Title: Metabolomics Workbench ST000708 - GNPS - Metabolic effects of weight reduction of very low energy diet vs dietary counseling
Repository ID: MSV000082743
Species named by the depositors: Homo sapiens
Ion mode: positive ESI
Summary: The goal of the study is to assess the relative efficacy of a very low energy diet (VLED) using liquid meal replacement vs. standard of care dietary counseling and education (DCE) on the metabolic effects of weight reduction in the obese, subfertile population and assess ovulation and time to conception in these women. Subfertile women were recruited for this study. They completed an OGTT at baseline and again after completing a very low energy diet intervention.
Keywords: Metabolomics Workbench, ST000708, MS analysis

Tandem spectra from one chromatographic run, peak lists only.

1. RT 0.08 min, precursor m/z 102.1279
60.045  100
60.081  15
102.124  54

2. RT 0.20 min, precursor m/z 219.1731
54.986  7
98.971  100
158.989  13
159.025  34
203.134  4

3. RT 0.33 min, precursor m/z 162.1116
57.033  14
58.065  20
59.073  8
60.045  13
60.080  62
85.026  59
102.087  84
103.035  100

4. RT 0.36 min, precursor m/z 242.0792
112.894  26
114.892  20
127.086  3
165.966  2
183.006  41
186.831  6
188.825  22
242.080  100

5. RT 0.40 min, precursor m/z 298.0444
135.073  5
140.989  16
200.059  100
281.122  4

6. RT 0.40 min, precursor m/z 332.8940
136.940  100
234.917  73
332.894  29

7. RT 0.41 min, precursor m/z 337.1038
136.939  8
138.938  26
138.958  2
140.935  12
194.908  1
236.914  22
238.914  20
239.063  2
292.877  4
337.105  100

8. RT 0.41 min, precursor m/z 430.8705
136.939  83
234.916  100
332.893  88
430.868  21

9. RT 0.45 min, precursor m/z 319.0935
94.929  5
136.939  12
138.940  20
160.897  3
218.951  7
220.941  9
234.914  3
236.915  6
274.906  8
319.093  100

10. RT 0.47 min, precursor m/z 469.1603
332.119  1
337.103  3
371.095  3
387.105  2
388.195  1
396.103  7
409.160  19
451.129  10
452.161  11
469.154  100

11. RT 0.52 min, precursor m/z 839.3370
425.135  34
453.166  100
839.337  16

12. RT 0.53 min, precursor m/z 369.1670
85.027  4
105.070  31
112.899  7
119.046  2
249.112  7
369.170  100
